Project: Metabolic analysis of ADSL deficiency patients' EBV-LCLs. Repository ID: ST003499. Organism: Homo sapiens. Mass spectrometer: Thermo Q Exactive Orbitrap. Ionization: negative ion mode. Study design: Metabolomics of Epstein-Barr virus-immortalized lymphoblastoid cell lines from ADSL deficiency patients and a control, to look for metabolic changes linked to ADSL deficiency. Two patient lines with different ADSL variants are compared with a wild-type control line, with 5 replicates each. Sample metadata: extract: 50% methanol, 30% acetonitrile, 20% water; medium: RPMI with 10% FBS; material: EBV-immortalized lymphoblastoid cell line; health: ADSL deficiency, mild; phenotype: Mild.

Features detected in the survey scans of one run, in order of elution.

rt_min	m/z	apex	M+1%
21.08	85.030	3.2e5	-
21.08	87.009	2.4e5	-
21.10	123.946	7.4e4	-
21.10	196.903	6.1e4	-
21.12	78.919	3.2e5	-
21.12	190.016	6.4e4	-
21.17	129.092	4.7e5	-
21.19	102.056	5.7e5	-
21.21	125.900	1.3e5	-
21.23	73.030	3.5e5	-
21.23	80.917	3.4e5	-
21.23	95.980	2.6e5	-
21.23	235.122	5.3e4	-
21.27	84.009	7.0e5	-
21.27	200.986	6.7e4	-
21.29	78.919	3.1e5	-
21.29	125.900	1.3e5	-
21.33	144.975	7.3e5	-
21.38	115.040	4.1e5	-
21.38	125.900	1.4e5	-
21.40	107.934	3.5e5	-
21.44	84.009	7.2e5	-
21.44	102.056	6.7e5	-
21.46	129.092	5.3e5	-
21.50	222.765	6.6e5	-
21.50	178.815	6.2e5	-
21.50	224.763	5.3e5	-
21.50	176.817	3.7e5	-
21.50	220.767	3.0e5	-
21.50	180.813	2.5e5	-
21.50	132.868	1.4e5	-
21.50	182.811	4.9e4	-
21.53	73.030	3.8e5	-
21.53	226.761	1.3e5	-
21.53	123.946	1.2e5	-
21.55	78.919	3.5e5	-
21.55	95.980	2.7e5	-
21.55	224.916	8.2e4	-
21.55	436.846	4.8e4	-
21.57	80.917	4.0e5	-
21.61	73.030	3.7e5	-
21.67	129.092	5.3e5	-
21.67	80.917	3.7e5	-
21.70	102.056	6.0e5	-
21.70	192.911	5.1e4	-
21.72	272.883	9.3e4	-
21.74	96.970	6.7e5	-
21.74	73.030	3.8e5	-
21.74	78.919	3.0e5	-
21.74	125.900	1.8e5	-
21.74	370.873	5.1e4	-
21.78	337.906	7.3e4	-
21.78	171.969	5.2e4	-
21.82	114.936	9.0e4	-
21.82	163.113	4.9e4	-
21.84	80.917	3.6e5	-
21.89	96.970	6.3e5	-
21.91	115.040	3.9e5	7
21.91	73.030	3.8e5	-
21.91	78.919	3.1e5	-
21.93	144.975	7.1e5	-
21.93	80.012	3.3e5	-
21.93	258.782	5.6e4	-
21.95	129.092	5.7e5	-
21.95	103.060	4.7e4	-
21.97	364.874	9.2e4	-
21.97	219.142	4.9e4	-
21.99	115.040	4.3e5	7
22.01	102.056	6.3e5	-
22.03	219.184	8.4e4	-
22.06	80.917	3.2e5	-
22.06	434.844	1.0e5	-
22.12	80.012	3.4e5	-
22.12	125.900	1.8e5	-
22.16	73.030	4.3e5	-
22.16	114.936	9.0e4	-
22.18	143.916	3.5e5	-
22.18	195.906	3.3e5	-
22.18	117.929	3.0e5	-
22.18	114.934	1.5e5	-
22.18	272.884	1.0e5	-
22.18	196.903	8.9e4	-
22.20	417.857	5.1e4	-
22.23	219.186	9.8e4	-
22.25	125.900	1.7e5	-
22.29	397.860	7.8e4	-
22.31	80.917	3.1e5	-
22.33	102.056	6.1e5	-
22.33	143.916	2.8e5	-
22.33	117.929	2.0e5	-
22.35	500.815	8.0e4	-
22.40	102.056	6.0e5	-
22.42	162.847	5.7e4	-
22.44	80.012	3.8e5	-
22.46	144.975	7.0e5	-
22.46	94.993	2.5e5	-
22.48	78.919	2.7e5	-
22.50	125.900	2.0e5	-
22.50	195.906	1.6e5	-
22.50	99.926	6.6e4	-
22.52	450.842	5.5e4	-
22.54	118.918	5.9e4	-
22.59	94.993	2.4e5	-
22.65	192.911	5.0e4	-
22.67	102.056	6.1e5	-
22.69	78.919	2.6e5	-
22.71	73.030	4.0e5	-
22.73	144.975	6.7e5	-
22.73	126.905	2.5e5	-
22.73	272.883	7.8e4	-
22.76	129.092	5.6e5	-
22.76	217.836	5.0e4	-
22.80	98.025	3.7e5	-
22.80	95.980	2.7e5	-
22.82	90.971	7.3e5	-
22.84	125.900	1.7e5	-
22.86	115.040	4.3e5	-
22.88	367.882	8.1e4	-
22.91	219.187	1.0e5	-
22.93	144.975	6.2e5	-
22.95	76.970	1.9e5	-
22.97	102.056	5.6e5	-
22.99	107.934	4.6e5	-
22.99	125.900	2.0e5	-
23.01	76.970	1.9e5	-
23.08	73.030	4.2e5	-
23.14	80.965	2.8e5	-
23.14	78.919	2.5e5	-
23.18	125.900	1.9e5	-
23.18	258.910	4.8e4	-
23.22	115.040	4.2e5	-
23.22	219.185	8.9e4	-
23.24	78.919	2.4e5	-
23.29	107.934	4.2e5	-
23.31	144.975	6.3e5	-
23.31	85.030	2.9e5	-
23.31	125.900	1.8e5	-
23.33	129.092	6.0e5	-
23.35	102.056	5.3e5	-
23.35	73.030	4.0e5	-
23.39	129.092	5.5e5	-
23.39	98.025	3.5e5	-
23.39	80.012	3.4e5	-
23.39	80.917	2.6e5	-
23.41	73.030	4.1e5	-
23.41	107.934	3.3e5	-
23.46	219.144	5.8e4	-
23.48	115.040	4.4e5	-
23.48	78.919	2.5e5	-
23.54	98.025	3.6e5	-
23.54	114.936	7.7e4	-
23.56	94.993	1.3e5	-
23.58	73.030	4.1e5	-
23.60	129.092	5.6e5	-
23.65	102.056	5.2e5	-
23.65	125.900	2.0e5	-
23.67	129.092	5.9e5	-
23.73	78.919	2.3e5	-
23.75	125.900	1.8e5	-
23.77	90.971	5.7e5	-
23.77	102.056	4.8e5	-
23.80	73.030	4.6e5	-
23.82	80.012	3.7e5	-
23.86	87.009	2.5e5	-
23.88	102.056	5.2e5	-
23.88	80.965	2.9e5	-
23.88	95.980	2.8e5	-
23.92	98.025	3.8e5	-
23.96	76.970	2.0e5	-
24.01	73.030	4.1e5	-
24.03	125.900	1.7e5	-
24.05	144.975	6.0e5	-
24.11	116.929	5.8e5	-
24.11	94.993	1.0e5	-
24.11	272.884	6.1e4	-
24.16	125.900	1.8e5	-
24.18	116.929	3.3e5	-
24.22	73.030	4.2e5	-
24.22	114.937	7.1e4	-
24.26	219.186	1.0e5	-
24.35	73.030	4.5e5	-
24.37	80.012	4.1e5	-
24.41	144.975	6.0e5	-
24.41	125.900	1.8e5	-
24.45	73.030	4.3e5	-
24.49	125.900	1.7e5	-
24.56	142.051	9.6e4	-
24.62	89.025	6.8e5	-
24.62	102.056	5.1e5	-
24.64	98.025	4.0e5	-
24.66	115.040	3.9e5	-
24.69	219.186	1.0e5	-
24.75	102.056	4.8e5	-
24.75	142.051	1.1e5	-
24.88	98.025	3.6e5	-
24.94	73.030	4.5e5	-
